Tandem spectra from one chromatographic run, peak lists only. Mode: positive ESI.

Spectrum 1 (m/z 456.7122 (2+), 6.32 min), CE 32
70.0652 100 / 84.0442 26 / 84.0807 24 / 86.0963 32 /
110.0711 50 / 113.0712 10 / 120.0807 62 / 129.1025 26 /
156.0770 74 / 157.0785 30 / 227.1407 9 / 229.1550 26 /
536.2516 11 / 640.2741 15

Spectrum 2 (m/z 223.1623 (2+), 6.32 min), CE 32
207.0326 8 / 225.0430 100 / 227.0218 10

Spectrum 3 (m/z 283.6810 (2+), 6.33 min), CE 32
60.0445 9 / 70.0650 12 / 110.0718 9 / 218.6325 12 /
251.6721 25 / 265.6691 41 / 266.1700 12 / 268.9238 8 /
274.6757 100 / 275.1758 28 / 283.6818 44 / 301.0606 26 /
302.0583 9 / 479.3155 8

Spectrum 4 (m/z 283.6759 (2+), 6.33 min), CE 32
70.0655 7 / 110.0716 11 / 215.5871 7 / 218.6317 8 /
251.6731 16 / 252.1755 9 / 265.6714 35 / 266.1720 14 /
268.9251 12 / 274.6747 100 / 275.1770 27 / 286.0094 11 /
301.0572 36 / 302.7937 7

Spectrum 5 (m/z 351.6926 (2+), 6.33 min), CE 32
55.0543 12 / 72.0809 28 / 84.0441 18 / 84.0816 15 /
86.0964 53 / 110.0714 100 / 156.0768 16 / 201.1251 20 /
251.1480 16 / 284.1377 11 / 315.1926 15 / 342.1846 15 /
351.6951 18 / 452.2284 15

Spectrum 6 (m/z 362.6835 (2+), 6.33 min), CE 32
85.0287 100 / 86.0964 96 / 137.0966 46 / 151.2785 33 /
194.2381 37 / 285.2532 35 / 288.2861 35 / 335.0676 75 /
385.4869 32

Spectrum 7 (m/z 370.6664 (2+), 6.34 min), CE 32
56.0502 18 / 70.0656 17 / 72.0812 16 / 75.7866 11 /
84.0449 49 / 84.0813 16 / 88.7709 11 / 110.0716 100 /
213.0997 36 / 341.7465 12

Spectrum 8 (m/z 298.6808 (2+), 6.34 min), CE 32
88.0389 14 / 134.0450 20 / 248.6614 13 / 265.0193 15 /
267.0100 14 / 280.6689 14 / 281.0498 71 / 282.0518 31 /
283.0383 37 / 284.0313 25 / 285.0261 20 / 289.6770 27 /
301.0603 100 / 417.3097 14

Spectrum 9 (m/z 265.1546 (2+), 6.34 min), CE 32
70.0653 13 / 116.0707 100 / 117.0742 86 / 118.0754 81 /
120.0810 94 / 121.0844 75 / 122.0876 39 / 202.9851 5 /
220.9962 5 / 233.1463 14 / 242.1513 18 / 242.6541 6 /
256.1483 14 / 265.1517 87

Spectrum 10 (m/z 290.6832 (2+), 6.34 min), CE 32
56.0498 34 / 74.0601 100 / 84.0446 32 / 134.0452 13 /
218.8682 26 / 220.8846 14 / 272.6736 15 / 281.6808 29 /
416.2798 11 / 434.2858 28 / 461.2998 56 / 462.3054 11 /
479.3134 82 / 480.3186 25

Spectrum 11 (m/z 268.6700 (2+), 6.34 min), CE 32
70.3719 34 / 76.0397 42 / 81.0706 61 / 84.0809 72 /
99.0809 38 / 112.1134 73 / 182.5941 39 / 245.1776 100 /
260.7091 53 / 461.2991 96

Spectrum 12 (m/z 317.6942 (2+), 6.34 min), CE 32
81.0699 11 / 84.0808 37 / 110.0714 96 / 129.1019 21 /
147.1152 17 / 156.0776 25 / 266.1579 26 / 284.1712 54 /
290.6768 13 / 299.1985 13 / 299.6837 100 / 300.1871 31 /
308.6906 54 / 309.1906 23

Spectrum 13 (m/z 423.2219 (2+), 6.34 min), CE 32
70.0656 9 / 72.0807 53 / 84.0809 12 / 110.0714 14 /
127.0890 9 / 156.1028 28 / 169.0977 11 / 186.1249 26 /
201.1238 100 / 229.1188 24 / 239.1487 13 / 403.2312 47 /
617.3221 32 / 618.3368 14

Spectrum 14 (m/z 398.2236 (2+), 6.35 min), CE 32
70.0653 100 / 110.0712 7 / 181.1156 19 / 195.1132 28 /
213.1239 37 / 229.6437 7 / 243.6395 71 / 244.1421 15 /
292.1654 34 / 361.2240 7 / 389.2188 48 / 390.2211 7 /
486.2753 10 / 583.3271 7

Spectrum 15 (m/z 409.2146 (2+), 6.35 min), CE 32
70.0653 100 / 98.0603 26 / 126.0552 32 / 167.1180 7 /
195.1133 13 / 312.1605 16 / 360.6875 48 / 361.1904 15 /
409.2147 89 / 429.2127 12 / 526.2675 21 / 623.3163 44 /
624.3176 10 / 720.3651 17

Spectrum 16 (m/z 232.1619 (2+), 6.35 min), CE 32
55.0546 32 / 84.0809 65 / 85.0286 24 / 165.1151 26 /
166.1229 33 / 167.1121 26 / 174.1202 55 / 183.9122 24 /
188.1176 100 / 192.1564 44 / 201.1617 42 / 214.1512 96 /
223.1566 87 / 391.2584 33

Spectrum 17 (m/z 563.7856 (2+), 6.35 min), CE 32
110.0714 100 / 130.0657 6 / 159.0924 9 / 203.1026 9 /
213.0981 41 / 231.0977 7 / 448.7406 5 / 516.2427 7 /
526.2695 9 / 563.7858 89 / 815.4055 9 / 886.4793 9 /
914.4736 14 / 915.4731 6

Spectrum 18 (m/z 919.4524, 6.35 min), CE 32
84.0454 41 / 110.0719 100 / 129.1025 70 / 302.7871 52 /
382.1489 43 / 919.4575 54

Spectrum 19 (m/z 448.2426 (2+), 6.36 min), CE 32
72.0809 10 / 110.0714 100 / 159.0917 9 / 213.0980 29 /
251.1151 6 / 269.1245 14 / 286.1509 11 / 397.2260 9 /
411.2242 13 / 439.7357 7 / 557.3216 6 / 585.3168 9 /
656.3833 15 / 684.3842 20

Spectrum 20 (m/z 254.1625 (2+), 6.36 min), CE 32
66.9602 13 / 70.0652 14 / 158.1138 22 / 165.0445 13 /
167.1192 27 / 210.7000 14 / 214.1556 39 / 219.2339 18 /
223.1640 41 / 227.0603 14 / 228.1982 15 / 236.1519 100 /
245.1574 64 / 245.6648 25

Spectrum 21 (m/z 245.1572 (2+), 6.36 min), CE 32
70.0653 63 / 86.0966 100 / 98.0597 13 / 113.0343 36 /
120.0810 76 / 154.0741 17 / 164.8999 9 / 183.9124 35 /
199.9438 10 / 213.9604 14 / 217.1343 19 / 217.9558 22 /
218.8695 18 / 231.9717 13

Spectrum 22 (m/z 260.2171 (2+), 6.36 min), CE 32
58.0655 13 / 76.0395 12 / 84.0810 18 / 85.0284 100 /
112.1123 21 / 183.9134 18 / 201.1126 40 / 203.9398 13 /
213.9606 14 / 227.9399 15 / 251.7045 61 / 252.2060 14 /
391.2920 18 / 415.2956 12

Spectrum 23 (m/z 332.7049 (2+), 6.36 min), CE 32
63.3549 51 / 84.0810 68 / 210.2293 50 / 254.8600 47 /
297.1832 66 / 301.0899 52 / 315.1924 100

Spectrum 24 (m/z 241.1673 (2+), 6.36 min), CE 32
55.0546 17 / 84.0810 23 / 166.1223 25 / 167.1120 15 /
174.1203 21 / 183.9121 14 / 188.1175 71 / 201.1621 28 /
202.1336 17 / 214.1513 31 / 223.1569 100 / 223.6582 26 /
232.1624 28 / 391.2604 18

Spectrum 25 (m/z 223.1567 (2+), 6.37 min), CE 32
188.1180 4 / 207.0325 10 / 214.1511 8 / 225.0430 100 /
227.0220 8

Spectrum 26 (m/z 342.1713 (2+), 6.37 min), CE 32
84.0448 8 / 86.0966 51 / 88.0394 7 / 110.0717 49 /
141.1009 7 / 156.0770 81 / 159.0925 13 / 183.1134 8 /
201.1237 100 / 202.1255 12 / 213.0976 14 / 312.1709 7 /
397.1794 11 / 455.2239 22

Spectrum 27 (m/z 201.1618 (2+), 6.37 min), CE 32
84.9598 25 / 86.0961 17 / 139.1171 22 / 152.1252 15 /
155.0387 21 / 159.0134 52 / 166.1221 18 / 171.1338 22 /
173.0489 100 / 178.1607 13 / 187.0195 14 / 191.0592 22 /
192.1569 91 / 192.6577 23

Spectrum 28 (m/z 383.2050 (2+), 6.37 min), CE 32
70.0651 14 / 71.0490 4 / 84.0446 4 / 110.0714 7 /
112.0868 9 / 114.7572 4 / 175.1180 5 / 180.1002 4 /
247.2334 4 / 365.1943 10 / 373.7114 7 / 374.2011 54 /
374.6964 21 / 383.2069 100

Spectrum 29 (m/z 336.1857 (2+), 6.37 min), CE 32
103.9008 21 / 110.0711 67 / 123.0450 34 / 165.0529 28 /
170.6840 23 / 215.5613 32 / 218.8677 26 / 262.0632 25 /
290.1815 44 / 302.8091 23 / 304.1769 23 / 313.1832 100 /
327.1796 32 / 439.7259 22

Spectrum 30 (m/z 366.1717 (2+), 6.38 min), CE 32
72.0810 40 / 84.0447 71 / 84.0813 22 / 90.0540 20 /
100.0759 22 / 110.0714 100 / 138.0561 47 / 168.0660 22 /
175.3578 17 / 205.0817 25 / 301.1304 23 / 321.6484 26

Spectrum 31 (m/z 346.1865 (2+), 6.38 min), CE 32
52.8508 30 / 81.0703 43 / 85.0286 66 / 97.1013 32 /
107.0859 38 / 110.0717 73 / 125.0965 97 / 143.1059 48 /
148.8465 33 / 156.0779 47 / 269.1397 100 / 489.8996 31

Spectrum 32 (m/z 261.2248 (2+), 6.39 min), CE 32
58.0655 19 / 84.0811 23 / 85.0282 5 / 112.1121 25 /
215.1787 10 / 224.1837 7 / 243.1392 6 / 252.2066 10 /
252.7118 100 / 253.2131 29 / 261.2254 57 / 303.2313 6 /
393.3128 26 / 464.3835 8

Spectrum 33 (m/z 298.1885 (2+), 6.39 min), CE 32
87.0554 44 / 99.0077 22 / 210.1381 23 / 213.6586 20 /
218.6516 41 / 219.1473 26 / 227.6571 96 / 228.1579 27 /
236.6622 22 / 241.6550 32 / 282.0532 21 / 284.0309 22 /
300.0622 100 / 481.3278 33

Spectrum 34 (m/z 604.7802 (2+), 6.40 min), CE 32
84.0443 10 / 86.0966 12 / 110.0715 58 / 129.1019 8 /
156.0771 37 / 187.1094 9 / 298.1387 16 / 326.1340 9 /
335.1697 9 / 491.7516 8 / 532.2741 7 / 604.7854 100 /
669.3307 12 / 784.3612 14

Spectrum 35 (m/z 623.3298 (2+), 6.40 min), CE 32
86.0965 67 / 88.0392 12 / 101.0709 11 / 110.0715 71 /
129.1026 19 / 141.1021 11 / 201.1236 100 / 202.1264 12 /
229.1177 13 / 618.3224 15 / 618.5743 13 / 618.8228 11 /
623.3237 40 / 753.7255 12

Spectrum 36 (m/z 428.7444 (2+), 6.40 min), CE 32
84.0451 44 / 84.0809 100 / 86.0963 41 / 110.0716 52 /
111.8626 29 / 213.6043 29 / 343.0122 25 / 428.7461 39

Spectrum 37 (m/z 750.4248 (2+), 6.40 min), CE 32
110.0716 22 / 129.0686 19 / 129.1024 100 / 130.0500 16 /
138.0549 18 / 147.0766 30 / 196.1442 31 / 197.1283 29 /
214.1549 32 / 216.0973 27 / 240.1347 30 / 741.4267 49 /
741.9128 78 / 742.3969 36

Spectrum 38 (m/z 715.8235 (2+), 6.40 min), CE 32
101.0714 17 / 110.0716 100 / 129.1021 47 / 130.0507 21 /
136.0762 19 / 138.0561 24 / 147.0763 35 / 161.0925 18 /
165.9999 16 / 189.0872 21 / 284.1633 24 / 642.7922 21 /
709.6619 15 / 936.4940 22

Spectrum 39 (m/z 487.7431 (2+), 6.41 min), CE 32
72.0809 65 / 84.0444 15 / 86.0966 19 / 110.0715 18 /
186.1233 13 / 187.1077 100 / 201.1237 35 / 215.1030 33 /
229.1189 17 / 241.1346 15 / 532.2733 32 / 661.3152 34 /
760.3857 44 / 761.3914 14

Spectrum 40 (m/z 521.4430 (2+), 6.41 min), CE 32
84.0441 13 / 84.0806 24 / 86.0963 14 / 98.0962 6 /
110.0719 34 / 112.1118 25 / 120.0808 10 / 129.1026 15 /
129.1386 17 / 201.1240 10 / 303.2311 6 / 393.3147 16 /
447.3535 6 / 521.4399 100

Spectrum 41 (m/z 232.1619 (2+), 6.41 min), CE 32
84.0805 22 / 85.0286 100 / 143.0704 25 / 173.0801 43 /
174.1233 15 / 183.9125 94 / 188.1169 20 / 199.9436 26 /
201.0458 14 / 201.9234 23 / 213.9595 18 / 214.1494 16 /
217.9540 46 / 223.1578 26

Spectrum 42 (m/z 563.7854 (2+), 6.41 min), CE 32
84.0446 46 / 84.0808 12 / 86.0965 52 / 101.0710 19 /
110.0715 100 / 126.0554 11 / 129.1023 18 / 132.1025 10 /
136.0765 9 / 144.0656 9 / 201.1243 30 / 204.0862 9 /
213.0951 16 / 563.7857 36

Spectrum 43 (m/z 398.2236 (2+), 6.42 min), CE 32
70.0652 100 / 72.0815 9 / 84.0809 12 / 86.0968 8 /
98.0602 9 / 110.0717 16 / 181.1172 20 / 195.1144 33 /
213.1230 40 / 243.6394 79 / 244.1409 10 / 292.1674 35 /
389.2153 39 / 486.2672 11

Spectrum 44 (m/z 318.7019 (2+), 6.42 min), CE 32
84.0809 59 / 84.9604 32 / 110.0716 84 / 168.2877 25 /
202.8758 62 / 204.4413 25 / 216.8840 27 / 218.8708 40 /
220.8854 100 / 260.3066 31 / 291.6907 32 / 304.9391 27 /
318.7008 59 / 322.9501 55

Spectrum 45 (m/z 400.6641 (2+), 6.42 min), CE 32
69.0701 9 / 86.0965 100 / 110.0716 40 / 159.0913 5 /
253.0936 13 / 271.1046 5 / 368.1209 11 / 400.6652 6 /
483.1458 9 / 687.2399 12

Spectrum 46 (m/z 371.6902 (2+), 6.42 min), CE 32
70.0289 14 / 72.0811 100 / 84.0447 19 / 84.0809 40 /
86.0960 15 / 88.0396 26 / 99.0804 11 / 100.4658 10 /
101.3466 10 / 118.0868 38 / 129.1027 18 / 186.4183 11 /
225.0981 15 / 312.1486 73

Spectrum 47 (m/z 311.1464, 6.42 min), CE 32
84.0819 2 / 107.0109 3 / 176.9838 2 / 218.8680 3 /
227.1228 11 / 284.8798 3 / 296.9128 2 / 311.1480 100

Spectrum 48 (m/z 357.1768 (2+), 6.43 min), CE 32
74.0602 11 / 84.0446 12 / 86.0966 45 / 88.0397 9 /
110.0710 53 / 156.0780 22 / 201.1236 100 / 225.0969 21 /
229.1196 15 / 285.1207 26 / 302.7927 9 / 372.1514 14 /
484.7586 11 / 485.2367 27

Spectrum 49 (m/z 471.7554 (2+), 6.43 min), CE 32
70.0651 34 / 74.0602 27 / 84.0444 45 / 84.0810 29 /
102.0554 21 / 110.0714 71 / 120.0808 100 / 129.1021 34 /
140.0715 19 / 203.1027 52 / 231.0973 30 / 462.7541 18 /
471.7543 28 / 712.4100 52

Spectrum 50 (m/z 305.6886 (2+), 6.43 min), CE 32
84.0448 24 / 84.0808 13 / 218.8686 21 / 220.8847 15 /
241.6724 37 / 253.1208 23 / 255.6706 15 / 259.1428 12 /
264.6746 28 / 273.6815 12 / 278.6740 16 / 296.6835 100 /
297.1861 28 / 297.6275 18

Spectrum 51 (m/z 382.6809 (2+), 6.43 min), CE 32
57.7172 31 / 70.0291 32 / 72.0811 75 / 77.2791 25 /
84.0448 30 / 105.8407 27 / 110.0719 100 / 172.5804 29 /
188.0600 30 / 194.4028 29 / 198.6940 27 / 302.8060 41

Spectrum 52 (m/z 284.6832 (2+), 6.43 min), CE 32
60.0447 53 / 86.0965 12 / 100.1118 8 / 110.0712 7 /
138.0520 18 / 156.0773 10 / 188.0685 100 / 266.6728 7 /
275.6766 15 / 276.1786 7 / 436.3104 9 / 463.3159 33 /
464.3173 8 / 481.3269 21

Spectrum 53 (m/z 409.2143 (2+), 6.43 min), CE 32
70.0654 16 / 72.0808 16 / 84.0447 11 / 86.0965 9 /
87.0554 16 / 88.0397 20 / 110.0715 100 / 111.0748 8 /
130.0656 8 / 159.0918 17 / 213.0962 25 / 393.5302 20 /
409.2151 15 / 569.2783 7

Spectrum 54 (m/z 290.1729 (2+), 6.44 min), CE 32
58.3864 24 / 67.1058 20 / 84.0813 26 / 110.0712 100 /
114.1018 21 / 169.0524 26 / 218.8675 83 / 261.6712 25 /
266.6444 33 / 281.1661 27 / 282.1445 63 / 405.0485 24 /
452.8193 25

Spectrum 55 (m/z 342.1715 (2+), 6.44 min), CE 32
86.0964 48 / 88.0394 8 / 110.0714 41 / 141.1027 10 /
156.0769 93 / 156.1018 7 / 157.0805 5 / 183.1135 11 /
201.1234 100 / 202.1261 7 / 229.1176 9 / 269.1607 9 /
340.1976 6 / 455.2252 23

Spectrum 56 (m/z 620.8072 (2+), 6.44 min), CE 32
110.0715 84 / 130.0662 5 / 159.0920 10 / 195.0882 4 /
213.0982 43 / 216.0983 5 / 583.2918 8 / 612.2974 8 /
620.8084 100 / 630.2849 4 / 929.4483 8 / 1000.5268 9 /
1028.5231 17 / 1029.5206 6

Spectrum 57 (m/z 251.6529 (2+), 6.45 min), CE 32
70.0653 16 / 72.0810 18 / 84.9599 14 / 86.0966 24 /
88.0395 20 / 98.9847 20 / 127.0876 15 / 187.1076 39 /
188.9696 66 / 206.9801 100 / 218.9800 66 / 236.9908 87 /
237.9076 17 / 288.2043 60

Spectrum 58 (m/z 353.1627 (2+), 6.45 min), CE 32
52.4525 7 / 66.6668 8 / 86.0965 29 / 110.0711 63 /
122.1136 11 / 156.0768 78 / 170.3497 9 / 201.1236 44 /
269.1634 13 / 287.1888 14 / 344.1446 13 / 353.1620 100 /
683.3323 12

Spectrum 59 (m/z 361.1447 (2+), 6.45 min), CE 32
86.0965 26 / 110.0711 42 / 156.0770 7 / 201.1226 11 /
247.0908 5 / 280.6315 7 / 302.7967 5 / 303.6331 34 /
304.1313 7 / 338.1450 10 / 352.6374 7 / 361.1438 100 /
493.1696 7 / 584.2164 5

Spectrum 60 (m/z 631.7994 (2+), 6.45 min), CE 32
101.0709 6 / 110.0715 78 / 129.1023 7 / 136.0751 14 /
209.1385 12 / 237.1248 18 / 566.2792 24 / 566.5299 20 /
623.2994 8 / 623.7880 6 / 631.8010 100 / 709.0164 8 /
754.7027 19 / 755.0384 10

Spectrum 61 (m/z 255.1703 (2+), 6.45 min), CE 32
114.1025 12 / 145.1235 10 / 159.1207 10 / 166.1283 10 /
168.1259 28 / 181.1156 10 / 188.1223 13 / 215.1653 44 /
224.1700 21 / 228.1553 11 / 237.1599 100 / 237.6616 26 /
246.1652 41 / 246.6674 11

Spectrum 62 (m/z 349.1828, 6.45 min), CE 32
349.1829 100 / 349.3788 1

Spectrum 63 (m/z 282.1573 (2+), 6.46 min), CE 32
74.0602 18 / 110.0720 23 / 156.0778 26 / 195.0868 13 /
213.0977 31 / 223.0948 40 / 253.8811 40 / 267.8951 11 /
284.0330 15 / 285.0147 12 / 297.1860 12 / 300.0616 100 /
302.7980 12 / 463.3166 12

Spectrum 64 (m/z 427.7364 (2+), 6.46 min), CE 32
70.0653 19 / 72.0811 18 / 84.0809 22 / 87.0553 33 /
110.0714 100 / 130.0660 22 / 343.1584 15 / 377.4959 57 /
377.8299 26 / 392.5014 26 / 392.8431 18 / 401.1558 16 /
421.1834 15 / 459.2097 20

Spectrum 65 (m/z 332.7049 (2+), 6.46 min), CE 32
72.0811 32 / 74.0598 100 / 84.0811 21 / 86.0969 21 /
110.0714 78 / 156.0769 93 / 156.1402 23 / 183.1126 64 /
297.1850 38 / 309.1821 26 / 315.1974 73 / 323.7008 21 /
332.7027 42 / 340.1942 25

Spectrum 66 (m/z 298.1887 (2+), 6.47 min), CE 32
266.0214 7 / 281.0523 8 / 282.0511 22 / 283.0389 4 /
284.0302 17 / 300.0620 100 / 301.0613 15

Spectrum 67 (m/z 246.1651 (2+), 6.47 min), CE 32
70.0653 14 / 114.1028 17 / 145.1228 12 / 167.1180 11 /
168.1257 13 / 181.1144 14 / 183.9125 20 / 188.1232 15 /
215.1651 40 / 223.1631 16 / 228.1543 17 / 237.1599 100 /
237.6614 25 / 246.1677 31

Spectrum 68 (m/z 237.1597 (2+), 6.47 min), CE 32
70.0653 17 / 73.0470 12 / 114.1028 23 / 145.1229 17 /
167.1182 13 / 188.1221 12 / 192.9639 13 / 204.9628 13 /
207.0702 24 / 215.1652 25 / 222.9788 24 / 223.0636 100 /
223.1635 16 / 228.1545 21

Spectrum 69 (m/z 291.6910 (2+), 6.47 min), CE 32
56.0495 35 / 74.0600 100 / 84.0443 29 / 218.8693 30 /
261.8897 21 / 273.6810 19 / 277.9197 24 / 282.6862 27 /
418.2956 14 / 436.3068 26 / 463.3185 53 / 464.3191 17 /
481.3273 77 / 482.3326 14

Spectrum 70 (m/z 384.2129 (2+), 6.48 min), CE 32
70.0653 14 / 84.0453 3 / 110.0718 3 / 112.0868 7 /
128.5913 2 / 163.8364 3 / 175.1175 5 / 187.1098 3 /
215.7287 5 / 319.1646 4 / 375.2072 52 / 375.7105 19 /
384.2128 100 / 671.5235 3

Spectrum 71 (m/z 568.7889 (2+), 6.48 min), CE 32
84.0448 42 / 84.0808 26 / 86.0967 28 / 110.0716 100 /
113.0714 27 / 120.0814 25 / 129.1028 36 / 156.0769 59 /
212.1398 64 / 240.1357 42 / 568.7869 98 / 701.2603 30 /
798.3753 24 / 897.4491 44

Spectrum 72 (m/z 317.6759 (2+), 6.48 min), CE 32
81.0703 28 / 90.0287 26 / 110.0720 100 / 156.0775 70 /
185.0976 31 / 201.1287 26 / 221.1019 53 / 249.0992 69 /
267.1110 56 / 290.6647 28 / 297.1880 63 / 299.2014 76 /
299.6688 26 / 315.1978 51

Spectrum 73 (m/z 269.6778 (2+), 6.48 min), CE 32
51.2901 25 / 84.0806 43 / 104.5353 26 / 112.1117 44 /
211.0921 29 / 220.6473 25 / 222.4876 26 / 237.6719 41 /
251.7024 28 / 260.7089 33 / 373.3932 29 / 445.2972 38 /
463.3183 100 / 464.3245 50

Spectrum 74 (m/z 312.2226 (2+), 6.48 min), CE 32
50.8549 10 / 91.0544 16 / 100.0367 9 / 156.0767 10 /
269.6944 10 / 281.0558 29 / 283.0329 14 / 297.8793 9 /
299.0617 100 / 315.8894 11

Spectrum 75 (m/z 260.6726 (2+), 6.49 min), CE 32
60.0810 10 / 85.0285 100 / 201.1121 27

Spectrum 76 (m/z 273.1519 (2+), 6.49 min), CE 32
110.0714 70 / 122.0712 19 / 156.0767 100 / 167.0915 31 /
178.0614 18 / 195.0867 51 / 202.9117 54 / 213.0973 98 /
218.8693 16 / 230.9068 15 / 258.9013 87 / 264.1472 39 /
297.1856 67 / 315.1944 43

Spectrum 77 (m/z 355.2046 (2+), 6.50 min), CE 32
56.0498 29 / 74.0601 100 / 84.0446 58 / 110.0714 16 /
140.0700 15 / 185.0933 15 / 203.1026 42 / 231.0975 16 /
346.2023 21 / 434.2931 26 / 479.3113 90 / 480.3142 19 /
590.3451 18 / 608.3543 65

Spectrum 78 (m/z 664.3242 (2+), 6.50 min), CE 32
110.0715 76 / 130.0665 5 / 159.0917 10 / 195.0870 5 /
202.0833 7 / 213.0983 40 / 626.8065 9 / 627.3083 6 /
664.3240 100 / 1016.4816 8 / 1087.5570 9 / 1088.5491 5 /
1115.5533 13 / 1116.5343 8

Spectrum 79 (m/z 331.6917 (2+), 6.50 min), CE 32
72.0807 100 / 110.0716 72 / 114.4387 16 / 166.0617 18 /
213.0990 32 / 215.7361 21 / 237.1360 23 / 308.6879 28 /
312.1680 34 / 313.6823 18 / 315.1952 36 / 331.6887 18 /
333.2061 18 / 545.3016 31

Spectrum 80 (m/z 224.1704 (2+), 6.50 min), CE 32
208.0328 7 / 224.1711 11 / 226.0436 100 / 227.0417 11 /
228.0216 8

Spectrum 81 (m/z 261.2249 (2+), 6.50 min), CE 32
58.0654 20 / 81.0700 14 / 84.0811 23 / 85.0285 62 /
86.0320 26 / 112.1131 36 / 202.1156 21 / 203.1067 19 /
215.1790 11 / 252.2075 12 / 252.7115 100 / 253.2148 25 /
393.3104 28 / 464.3831 10

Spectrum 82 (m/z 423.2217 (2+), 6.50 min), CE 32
70.0651 14 / 72.0811 67 / 93.8965 10 / 110.0711 18 /
137.9054 12 / 141.1037 13 / 186.1229 16 / 187.1079 100 /
201.1226 15 / 215.1044 27 / 229.1172 21 / 403.2275 27 /
532.2772 29 / 631.3314 49

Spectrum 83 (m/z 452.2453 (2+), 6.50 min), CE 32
70.0655 27 / 84.0811 37 / 110.0714 32 / 129.1024 65 /
134.0461 15 / 195.0890 9 / 424.2626 12 / 434.2304 10 /
442.2689 29 / 443.2413 74 / 443.7387 29 / 452.2419 100 /
460.2857 21 / 527.2843 11

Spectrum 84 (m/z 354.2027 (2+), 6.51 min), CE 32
84.0434 43 / 84.0804 73 / 86.0962 55 / 86.8731 31 /
88.0070 28 / 110.0711 100 / 129.1026 49 / 143.1175 59 /
156.0764 77 / 171.1199 37 / 201.1258 36 / 211.4850 35 /
288.1935 89

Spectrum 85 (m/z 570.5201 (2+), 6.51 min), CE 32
84.0446 45 / 84.0805 19 / 86.0967 16 / 110.0716 100 /
120.0814 20 / 129.1023 18 / 136.0750 42 / 165.0545 17 /
182.0806 21 / 444.2879 18 / 562.2701 23 / 566.2798 38 /
566.5234 31 / 566.7693 18

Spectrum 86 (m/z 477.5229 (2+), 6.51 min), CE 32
72.0809 100 / 84.0446 14 / 86.0966 33 / 88.0395 8 /
110.0716 35 / 136.0755 22 / 165.0544 8 / 182.0813 11 /
187.1090 7 / 201.1237 51 / 253.0936 9 / 602.6177 16 /
602.9534 17 / 603.2769 8

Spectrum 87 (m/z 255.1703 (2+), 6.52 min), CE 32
70.5437 10 / 114.1025 12 / 145.1236 11 / 166.1277 10 /
167.1171 10 / 168.1252 19 / 215.1658 40 / 223.1640 13 /
224.1694 15 / 228.1579 11 / 237.1597 100 / 237.6603 25 /
246.1643 44 / 246.6692 13

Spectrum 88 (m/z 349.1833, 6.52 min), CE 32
60.0816 20 / 74.8880 13 / 85.0286 100 / 86.0320 20 /
109.1020 37 / 110.1051 43 / 145.0483 29 / 146.0539 17 /
183.0822 13

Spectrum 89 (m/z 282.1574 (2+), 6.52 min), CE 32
57.1851 9 / 110.1547 11 / 118.0499 10 / 156.0775 16 /
195.0884 10 / 195.8750 10 / 213.0996 16 / 251.6183 11 /
253.8785 46 / 267.9986 11 / 282.1560 16 / 284.0312 17 /
285.0082 18 / 300.0611 100

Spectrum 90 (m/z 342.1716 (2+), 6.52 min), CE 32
86.0964 43 / 88.0393 8 / 110.0714 36 / 141.1026 9 /
156.0769 87 / 156.1013 7 / 183.1131 10 / 201.1234 100 /
202.1270 8 / 229.1177 9 / 269.1604 9 / 340.1977 6 /
455.2238 27 / 456.2276 6

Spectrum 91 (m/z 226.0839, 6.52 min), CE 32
226.0842 100 / 226.1895 1

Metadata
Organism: Homo sapiens
MS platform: Thermo Q Exactive HF-X Orbitrap
Clinical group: normal semen quality
Birth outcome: Not-live birth
Material: seminal plasma
Sample: seminal quality: NSQ
Title: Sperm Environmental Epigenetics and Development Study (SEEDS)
